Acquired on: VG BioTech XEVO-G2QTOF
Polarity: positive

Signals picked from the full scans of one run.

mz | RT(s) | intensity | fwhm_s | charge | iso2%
140.105 | 117 | 1.5e2 | 3 | - | -
153.131 | 117 | 1.1e2 | 7 | - | -
476.129 | 117 | 2.3e2 | 2 | - | -
181.050 | 117 | 1.1e2 | 2 | - | -
182.984 | 117 | 2.5e2 | 10 | - | -
229.156 | 117 | 2.2e2 | 2 | - | -
307.076 | 117 | 1.2e2 | 2 | - | -
127.039 | 118 | 1.6e2 | 2 | - | -
146.061 | 118 | 1.3e2 | 2 | - | -
139.004 | 118 | 3.3e2 | 2 | - | -
291.089 | 118 | 2.8e2 | 1 | - | -
154.992 | 118 | 1.4e2 | 1 | - | -
158.005 | 118 | 1.2e2 | 3 | - | -
197.081 | 118 | 1.1e2 | 3 | - | -
325.142 | 118 | 3.8e2 | 2 | - | -
130.051 | 118 | 1.3e2 | 2 | - | -
291.949 | 118 | 1.2e2 | 1 | - | -
237.088 | 119 | 3.1e2 | 3 | - | -
184.107 | 119 | 1.4e2 | 2 | - | -
201.956 | 119 | 1.4e2 | 2 | - | -
232.982 | 119 | 1.3e2 | 1 | - | -
116.054 | 119 | 2.5e2 | 1 | - | -
147.028 | 119 | 1.8e2 | 2 | - | -
112.020 | 119 | 1.7e2 | 1 | - | -
308.092 | 119 | 1.7e2 | 2 | - | -
167.053 | 119 | 1.6e2 | 1 | - | -
306.041 | 119 | 1.0e2 | 1 | - | -
186.982 | 119 | 1.0e2 | 1 | - | -
167.090 | 119 | 2.1e2 | 3 | - | -
257.115 | 119 | 1.3e2 | 2 | - | -
145.049 | 119 | 1.2e2 | 2 | - | -
289.052 | 119 | 1.1e2 | 1 | - | -
153.127 | 119 | 1.1e2 | 1 | - | -
202.179 | 119 | 2.7e2 | 1 | - | -
302.081 | 119 | 1.1e2 | 2 | - | -
291.084 | 119 | 3.1e2 | 2 | - | -
181.097 | 119 | 1.7e2 | 1 | - | -
184.985 | 119 | 1.5e2 | 1 | - | -
237.094 | 119 | 1.1e2 | 2 | - | -
291.078 | 120 | 1.6e2 | 2 | - | -
148.065 | 120 | 1.6e2 | 1 | - | -
201.124 | 120 | 1.4e2 | 1 | - | -
123.042 | 120 | 2.2e2 | 2 | - | -
171.027 | 120 | 1.5e2 | 3 | - | -
199.988 | 120 | 1.4e2 | 3 | - | -
139.038 | 120 | 1.1e2 | 4 | - | -
128.946 | 120 | 1.9e2 | 2 | - | -
325.136 | 120 | 1.5e2 | 1 | - | -
244.156 | 120 | 1.1e2 | 2 | - | -
310.057 | 120 | 1.8e2 | 1 | - | -
169.097 | 120 | 1.3e2 | 2 | - | -
169.977 | 121 | 2.4e2 | 3 | - | -
110.020 | 121 | 2.4e2 | 3 | - | -
113.963 | 121 | 2.3e2 | 2 | - | -
200.133 | 121 | 2.3e2 | 2 | - | -
167.085 | 121 | 1.8e2 | 2 | - | -
200.125 | 121 | 2.5e2 | 3 | - | -
186.957 | 121 | 2.4e2 | 7 | - | -
114.055 | 121 | 2.1e2 | 3 | - | -
184.982 | 121 | 1.7e2 | 2 | - | -
182.983 | 121 | 3.2e2 | 1 | - | -
151.037 | 121 | 1.6e2 | 1 | - | -
130.048 | 121 | 1.3e2 | 2 | - | -
147.032 | 121 | 2.2e2 | 2 | - | -
130.052 | 121 | 1.7e2 | 3 | - | -
307.086 | 121 | 1.4e2 | 1 | - | -
175.088 | 121 | 2.0e2 | 1 | - | -
160.099 | 121 | 1.2e2 | 5 | - | -
182.081 | 121 | 1.2e2 | 1 | - | -
171.995 | 121 | 2.0e2 | 1 | - | -
154.990 | 121 | 1.8e2 | 1 | - | -
169.981 | 121 | 1.8e2 | 4 | - | -
134.044 | 121 | 1.4e2 | 2 | - | -
176.091 | 121 | 1.2e2 | 2 | - | -
476.127 | 122 | 3.9e2 | 1 | - | -
163.082 | 122 | 1.3e2 | 2 | - | -
347.072 | 122 | 1.2e2 | 3 | - | -
371.139 | 122 | 3.2e2 | 3 | - | -
111.021 | 122 | 2.8e2 | 3 | - | -
163.089 | 122 | 2.5e2 | 4 | - | -
167.088 | 122 | 1.8e2 | 5 | - | -
112.018 | 122 | 1.1e2 | 5 | - | -
371.148 | 124 | 3.4e2 | 4 | - | -
318.038 | 124 | 3.2e2 | 5 | - | -
287.108 | 124 | 2.4e2 | 3 | - | -
157.012 | 124 | 1.5e2 | 6 | - | -
242.980 | 124 | 1.2e2 | 3 | - | -
195.111 | 124 | 1.2e2 | 3 | - | -
192.061 | 124 | 1.2e2 | 3 | - | -
477.119 | 124 | 1.2e2 | 3 | - | -
233.984 | 124 | 2.5e2 | 4 | - | -
229.111 | 124 | 2.1e2 | 4 | - | -
85.026 | 124 | 1.3e2 | 4 | - | -
229.106 | 124 | 2.4e2 | 3 | - | -
209.093 | 124 | 2.2e2 | 2 | - | -
147.028 | 124 | 2.0e2 | 8 | - | -
145.048 | 124 | 1.9e2 | 5 | - | -
310.184 | 124 | 2.1e2 | 5 | - | -
292.046 | 124 | 1.4e2 | 5 | - | -
127.038 | 125 | 1.8e2 | 4 | - | -
